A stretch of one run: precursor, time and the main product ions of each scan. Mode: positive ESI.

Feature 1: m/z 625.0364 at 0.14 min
strong (>30%): 622.0287
medium (5-30%): 623.0317 540.0064
weak (<5%): 558.0171 477.9897 475.9943 393.9705

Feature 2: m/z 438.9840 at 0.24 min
strong (>30%): 403.0076
medium (5-30%): 404.0101 381.0249 323.0219 255.0341 199.9900 191.0409 164.9293 160.0334 80.9485

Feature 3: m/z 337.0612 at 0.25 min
strong (>30%): 337.0618 279.0562 204.0237 146.0191 132.0026
medium (5-30%): 233.0512 203.0762 178.0081 175.0455 160.0348

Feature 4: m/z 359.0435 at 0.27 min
strong (>30%): 359.0437 301.0375 269.0480 199.9905
medium (5-30%): 257.0482 255.0328 204.0249 146.0190 132.0030 126.9738

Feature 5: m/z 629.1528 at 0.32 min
strong (>30%): 337.0625
medium (5-30%): 338.0648 331.0475 315.0793 160.0602
weak (<5%): 393.0193 375.0109 316.0858 287.0543 169.0378

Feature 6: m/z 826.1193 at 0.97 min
strong (>30%): 622.0295 188.0705
medium (5-30%): 623.0313 205.0970
weak (<5%): 624.0338 189.0748 146.0594

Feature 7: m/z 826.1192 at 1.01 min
strong (>30%): 622.0288 188.0708
medium (5-30%): 623.0351 205.0974
weak (<5%): 540.0083 189.0734

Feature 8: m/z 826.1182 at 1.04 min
strong (>30%): 622.0294 188.0704
medium (5-30%): 623.0316 205.0971
weak (<5%): 624.0323 189.0728 146.0612

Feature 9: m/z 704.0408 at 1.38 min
strong (>30%): 644.0129
medium (5-30%): 645.0159 603.0129 602.0173 175.0311

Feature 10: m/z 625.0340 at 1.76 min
strong (>30%): 622.0289
medium (5-30%): 623.0312 540.0059
weak (<5%): 558.0174 477.9890 475.9944 393.9713

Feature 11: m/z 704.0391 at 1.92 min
strong (>30%): 644.0113
medium (5-30%): 685.9836 645.0209 602.0200

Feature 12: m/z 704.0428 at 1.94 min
strong (>30%): 644.0093
medium (5-30%): 645.0099 602.0250
weak (<5%): 582.0156

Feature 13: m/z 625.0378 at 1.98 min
strong (>30%): 622.0290
medium (5-30%): 623.0318 540.0060
weak (<5%): 558.0173 477.9889 475.9940 393.9710

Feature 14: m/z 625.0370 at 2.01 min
strong (>30%): 622.0287
medium (5-30%): 623.0317 540.0067
weak (<5%): 558.0166 477.9897 475.9940 455.9893 393.9723

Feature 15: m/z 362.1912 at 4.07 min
strong (>30%): 362.1908
medium (5-30%): 360.1833 267.0521 236.0814 227.0591

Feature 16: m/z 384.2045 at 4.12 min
strong (>30%): 384.2029
medium (5-30%): 381.6942 331.2168 220.1360

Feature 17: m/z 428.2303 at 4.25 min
strong (>30%): 428.2311
medium (5-30%): 426.2233 425.7192 425.2186 89.0593
weak (<5%): 238.1367 235.1308 218.1017 133.0858

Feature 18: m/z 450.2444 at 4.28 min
strong (>30%): 450.2438
medium (5-30%): 447.2394
weak (<5%): 448.2379 447.7330 425.7222 425.2303 189.0420 144.0777 133.0827 122.0633

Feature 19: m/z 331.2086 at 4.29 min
strong (>30%): 331.2091
medium (5-30%): 255.1122
weak (<5%): 329.1926 256.1150 243.1593 240.0922 227.1205 227.0856 191.0812 136.0741

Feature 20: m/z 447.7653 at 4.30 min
strong (>30%): 300.8730 286.1795 243.1113 196.0819 133.0825

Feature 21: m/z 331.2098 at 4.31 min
strong (>30%): 331.2087
medium (5-30%): 329.1935 256.1169 255.1131 227.1176 227.0792
weak (<5%): 283.1098 241.0974 240.0887 229.0953

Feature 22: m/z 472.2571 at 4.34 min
strong (>30%): 472.2565
medium (5-30%): 469.2518
weak (<5%): 470.2515 469.7480 290.2138 277.0973 262.1292 162.0896 133.0853 89.0609

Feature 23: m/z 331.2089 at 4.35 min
strong (>30%): 331.2072 283.1062 255.1151 241.0970 226.0725
medium (5-30%): 240.0885 229.0961 225.0709 213.0992 210.0892

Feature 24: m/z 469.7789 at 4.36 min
strong (>30%): 345.0789 277.0955

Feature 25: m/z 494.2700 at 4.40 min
strong (>30%): 494.2708
medium (5-30%): 492.2989 492.1609 491.2583 491.1566 332.2215
weak (<5%): 492.2582 385.0605 333.0596 300.1909

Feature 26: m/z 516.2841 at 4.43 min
strong (>30%): 516.2814
medium (5-30%): 513.2797
weak (<5%): 514.2767 513.7697 333.0649 133.0858 120.0805 89.0598

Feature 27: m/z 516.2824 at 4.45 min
strong (>30%): 516.2844
weak (<5%): 514.2684 513.2719 283.1891 129.0562

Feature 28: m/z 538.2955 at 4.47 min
strong (>30%): 538.2960
weak (<5%): 536.2887 535.7902 535.2896 371.1658 250.1750 177.1120 133.0841 89.0615

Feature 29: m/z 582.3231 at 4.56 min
strong (>30%): 582.3231
weak (<5%): 579.8091 579.3077 558.0250 247.1333 89.0594

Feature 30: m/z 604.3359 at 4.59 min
strong (>30%): 604.3362
weak (<5%): 601.3140 286.1227 177.1105 133.0876

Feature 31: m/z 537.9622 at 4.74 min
strong (>30%): 348.9765 302.9878 188.0740
medium (5-30%): 535.0333 350.9763 349.9768 319.9885 303.9894 301.9815 293.9558

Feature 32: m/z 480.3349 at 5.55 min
strong (>30%): 480.3348 316.2653
medium (5-30%): 478.3191 477.3064 334.2780 317.2601 251.1846
weak (<5%): 155.0686

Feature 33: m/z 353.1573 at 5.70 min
strong (>30%): 353.1568
medium (5-30%): 199.1470 173.1312 159.0790 147.1198 119.0851 105.0702
weak (<5%): 255.2106 185.1354 93.0689

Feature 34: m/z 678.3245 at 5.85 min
strong (>30%): 678.3265 503.2960 502.2931
medium (5-30%): 505.3083 504.3080

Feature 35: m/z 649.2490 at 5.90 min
strong (>30%): 299.1392
medium (5-30%): 649.2534 429.1614 428.1562 326.1283 325.1174 301.1437 300.1440 255.1153 80.9474

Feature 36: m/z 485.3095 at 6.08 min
strong (>30%): 485.3095
medium (5-30%): 483.2932 109.1011
weak (<5%): 482.2735 306.2014 223.0916 111.0826

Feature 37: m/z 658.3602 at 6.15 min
strong (>30%): 448.3217 339.2684
medium (5-30%): 484.3423 466.3294 449.3243 340.2713 321.2575 215.1806 192.1014 110.0600

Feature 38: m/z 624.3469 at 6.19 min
strong (>30%): 622.0290
medium (5-30%): 540.0067 255.2108
weak (<5%): 558.0180 477.9899 455.9871 449.2543 393.9709 273.2214 256.2141

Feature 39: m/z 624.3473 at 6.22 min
strong (>30%): 622.0290
medium (5-30%): 540.0056 255.2107
weak (<5%): 558.0166 477.9895 475.9935 449.2538 393.9708 273.2215 256.2141

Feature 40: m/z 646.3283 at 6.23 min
strong (>30%): 469.2934
medium (5-30%): 646.3309 470.2969 451.2810
weak (<5%): 511.3059 471.3014 452.2826 179.0671

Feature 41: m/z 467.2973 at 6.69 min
strong (>30%): 467.2979
medium (5-30%): 465.2821
weak (<5%): 123.1178

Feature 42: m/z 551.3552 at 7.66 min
strong (>30%): 551.3544
medium (5-30%): 549.3657 353.2682 80.9482

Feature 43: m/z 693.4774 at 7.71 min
strong (>30%): 693.4752
weak (<5%): 691.4353 343.2146

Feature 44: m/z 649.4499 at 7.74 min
strong (>30%): 649.4496
medium (5-30%): 647.3701 395.1828 343.2237

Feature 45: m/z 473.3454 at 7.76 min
strong (>30%): 473.3450
medium (5-30%): 140.0369
weak (<5%): 343.2191

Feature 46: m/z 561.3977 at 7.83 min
strong (>30%): 561.3984
medium (5-30%): 559.3951

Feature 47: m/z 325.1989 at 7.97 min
strong (>30%): 325.1958 186.2219
medium (5-30%): 137.0961 109.1031 95.0884

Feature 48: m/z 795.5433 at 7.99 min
strong (>30%): 795.5444
weak (<5%): 80.9461

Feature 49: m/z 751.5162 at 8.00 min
strong (>30%): 751.5165
weak (<5%): 449.2878 343.2239

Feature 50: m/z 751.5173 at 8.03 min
strong (>30%): 751.5162
weak (<5%): 449.3112 425.2148 343.2194

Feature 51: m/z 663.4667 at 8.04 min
strong (>30%): 663.4655
weak (<5%): 355.2190 136.0632

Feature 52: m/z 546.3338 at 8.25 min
strong (>30%): 509.2840 431.2338 376.1752 375.1721 319.1107
medium (5-30%): 543.3688 487.2975 432.2390 320.1143 263.0473

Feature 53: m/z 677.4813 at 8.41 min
strong (>30%): 677.4813
weak (<5%): 675.4133

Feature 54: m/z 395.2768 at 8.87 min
strong (>30%): 395.2768 174.9902
medium (5-30%): 229.1788 209.0794 189.0038 185.0092 173.0113 170.9952 158.9950 116.9710

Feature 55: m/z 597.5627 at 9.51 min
strong (>30%): 597.5620
medium (5-30%): 595.3008 580.5516 579.5590 345.2825 251.1284 251.0894 209.0771 137.0564 123.0414

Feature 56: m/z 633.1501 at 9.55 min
strong (>30%): 633.1489
medium (5-30%): 357.0663 356.0717 355.0675
weak (<5%): 301.0595 285.0076 281.0522 224.0639 223.0649 73.0469

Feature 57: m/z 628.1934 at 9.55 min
strong (>30%): 356.0732 355.0706 299.0627 223.0629
medium (5-30%): 371.1015 359.0278 357.0681 285.0082 281.0511 225.0441

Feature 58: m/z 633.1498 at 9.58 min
strong (>30%): 633.1481
medium (5-30%): 357.0691 356.0639 355.0665 299.0636 225.0435 223.0645
weak (<5%): 301.0563 287.0054 224.0654

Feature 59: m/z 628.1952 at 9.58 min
strong (>30%): 356.0724 355.0695 299.0598 285.0104 223.0636
medium (5-30%): 371.0987 359.0282 357.0652 225.0410 224.0627

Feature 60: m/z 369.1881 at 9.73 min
strong (>30%): 121.0623 101.0608 80.9483

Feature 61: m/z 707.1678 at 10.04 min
strong (>30%): 707.1678
medium (5-30%): 357.0679 356.0733 355.0710
weak (<5%): 431.0903 373.0983 361.0261 359.0272 300.0642 223.0647

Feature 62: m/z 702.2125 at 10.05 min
strong (>30%): 359.0288 356.0696 355.0699 299.0612 223.0630
medium (5-30%): 429.0873 371.1004 357.0670 341.0166 285.0105

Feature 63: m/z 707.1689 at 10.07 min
strong (>30%): 707.1683
medium (5-30%): 357.0686 356.0735 355.0726 285.0092
weak (<5%): 431.0879 361.0351 359.0280 301.0571 300.0616

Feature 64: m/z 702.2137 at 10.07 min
strong (>30%): 371.1035 359.0299 356.0682 355.0689 299.0618 285.0095 223.0636
medium (5-30%): 357.0680 341.0195 281.0498

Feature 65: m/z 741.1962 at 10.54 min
strong (>30%): 359.0274 341.0172 300.0640 299.0628 281.0516 239.0954 167.0556 149.0446
medium (5-30%): 415.0395 225.0461

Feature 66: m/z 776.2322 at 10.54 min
strong (>30%): 371.1001 359.0305 356.0710 355.0703 299.0619 223.0632
medium (5-30%): 429.0884 341.0157 285.0074 281.0510

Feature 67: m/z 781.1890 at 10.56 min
strong (>30%): 781.1896
medium (5-30%): 359.0328 357.0700 356.0697 355.0669 300.0629 299.0569
weak (<5%): 371.0999 301.0600 184.0737

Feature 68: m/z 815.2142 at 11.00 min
strong (>30%): 356.0704 355.0685 299.0625 281.0487
medium (5-30%): 359.0263 357.0696 239.0934 225.0453 221.0824 149.0437

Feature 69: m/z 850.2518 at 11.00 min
strong (>30%): 371.1015 356.0724 355.0697
medium (5-30%): 429.0893 360.0278 359.0299 357.0704 341.0165 299.0603 223.0644

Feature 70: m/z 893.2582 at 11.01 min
strong (>30%): 355.0698
medium (5-30%): 429.0865 372.0992 371.0989 359.0279 357.0683 356.0690 299.0618 281.0486 223.0614

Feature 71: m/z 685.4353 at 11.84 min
strong (>30%): 685.4351
weak (<5%): 123.0401

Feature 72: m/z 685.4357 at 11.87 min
strong (>30%): 685.4358

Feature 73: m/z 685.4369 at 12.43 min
strong (>30%): 685.4354
medium (5-30%): 683.4373 683.3500 267.1169 251.1344 237.1137 209.0737 197.0758 137.0563 123.0421

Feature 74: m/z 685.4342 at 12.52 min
strong (>30%): 685.4337
medium (5-30%): 683.6459 683.4102 253.1399 237.1090 223.0923 211.0987 181.0801 137.0571 123.0417

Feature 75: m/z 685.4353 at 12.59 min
strong (>30%): 685.4353
medium (5-30%): 683.4285 683.3330 329.1578 251.1298 237.1100 211.0919 209.0789 197.0792 181.0818

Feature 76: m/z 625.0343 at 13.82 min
strong (>30%): 622.0287
medium (5-30%): 623.0316 540.0063
weak (<5%): 558.0165 477.9896 475.9928 455.9877 393.9712

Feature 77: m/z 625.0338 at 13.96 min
strong (>30%): 622.0287
medium (5-30%): 623.0312 540.0062
weak (<5%): 558.0161 477.9897 475.9944 455.9879 393.9698

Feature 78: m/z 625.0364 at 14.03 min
strong (>30%): 622.0278
medium (5-30%): 623.0308 540.0049
weak (<5%): 558.0164 477.9884 475.9938 455.9868 393.9699

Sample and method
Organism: Homo sapiens
MS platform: maXis
Preparation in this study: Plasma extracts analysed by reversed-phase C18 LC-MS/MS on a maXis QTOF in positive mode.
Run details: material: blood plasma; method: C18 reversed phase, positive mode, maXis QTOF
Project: ONR - Human-Plasma - QTOF
Keywords: human, plasma
Repository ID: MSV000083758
